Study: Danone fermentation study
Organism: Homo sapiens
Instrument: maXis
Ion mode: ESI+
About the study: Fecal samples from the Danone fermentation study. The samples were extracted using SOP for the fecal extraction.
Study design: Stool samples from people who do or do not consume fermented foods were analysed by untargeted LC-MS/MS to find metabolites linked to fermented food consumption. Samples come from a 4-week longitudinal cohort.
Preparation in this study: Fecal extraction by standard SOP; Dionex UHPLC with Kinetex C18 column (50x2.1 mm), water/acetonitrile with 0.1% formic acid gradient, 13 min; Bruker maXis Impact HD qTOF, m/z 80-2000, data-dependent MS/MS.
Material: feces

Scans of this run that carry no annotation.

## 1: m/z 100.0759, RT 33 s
mz,intensity
100.0754,100
88.0220,7

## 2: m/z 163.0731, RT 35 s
mz,intensity
163.0762,100
148.0426,10
140.9882,5
127.0770,34
105.0342,48
99.0780,17

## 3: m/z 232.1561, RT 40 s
mz,intensity
232.1530,100
216.0818,17
215.0907,26
208.9768,21
207.0453,19
186.0982,24
165.1499,25
153.0879,20
148.9882,17
136.0714,19
116.9900,20
94.0644,31
85.0282,31
84.0431,17

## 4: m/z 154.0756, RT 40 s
mz,intensity
154.0753,100
149.0091,7
138.9852,10
136.0551,7
134.9395,7
127.0316,7
114.0406,12
112.0383,10
109.0659,8
105.0406,11
97.0284,8
95.0846,7
90.9485,6
80.0497,8

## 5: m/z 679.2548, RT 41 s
mz,intensity
517.1570,2
508.8580,4
473.9622,2
458.6581,2
390.0780,2
367.1462,3
366.1388,27
366.0796,3
365.1354,100
338.3120,3
338.1159,5
337.9911,2
337.1041,57
158.0829,2

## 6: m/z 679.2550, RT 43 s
mz,intensity
543.0139,3
488.1397,3
389.9444,3
367.1460,6
366.1392,20
366.0860,4
365.1360,100
364.8128,3
339.1057,3
338.1080,10
337.1049,52
268.0738,3
203.9046,3
164.0792,3

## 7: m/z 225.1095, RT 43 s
mz,intensity
225.1091,100
209.1124,9
180.0363,9
173.0727,13
169.1246,8
163.1288,10
162.0275,10
159.9667,8
153.0714,9
136.0743,7
130.9781,8
123.0473,8
105.0340,12
95.0481,8

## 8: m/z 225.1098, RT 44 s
mz,intensity
225.1097,100
208.0975,11
207.9880,8
207.0331,7
194.0880,11
173.0504,7
167.1408,11
159.0434,8
151.0617,6
139.0379,17
137.0955,7
133.0765,10
111.0696,6
105.0324,12

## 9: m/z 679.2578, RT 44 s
mz,intensity
439.9820,3
425.1197,3
367.1477,4
366.1351,14
365.9748,4
365.1371,100
338.1088,11
337.1044,46
337.0631,5
314.9799,3
283.1233,3
271.0136,3
163.0769,4
109.0677,3

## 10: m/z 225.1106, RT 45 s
mz,intensity
225.1099,100
209.1344,8
208.0953,14
207.2149,6
179.0751,8
166.9892,6
161.0539,8
159.0569,7
150.0923,7
139.1199,8
127.1112,7
127.0574,6
111.0815,6
109.1031,8

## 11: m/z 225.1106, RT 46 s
mz,intensity
225.1079,100
207.1405,6
207.0668,8
206.0799,9
189.1257,5
189.0547,7
186.0362,5
169.0819,6
165.0568,14
160.0538,5
141.9588,6
130.9820,6
117.9760,5
86.0658,5

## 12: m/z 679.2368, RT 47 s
mz,intensity
478.8518,3
412.4763,3
406.0216,3
367.1412,7
366.1459,12
365.1380,100
365.0717,4
365.0424,4
338.1143,14
337.1064,62
219.0605,3
218.2339,3
215.0567,3
135.1280,4
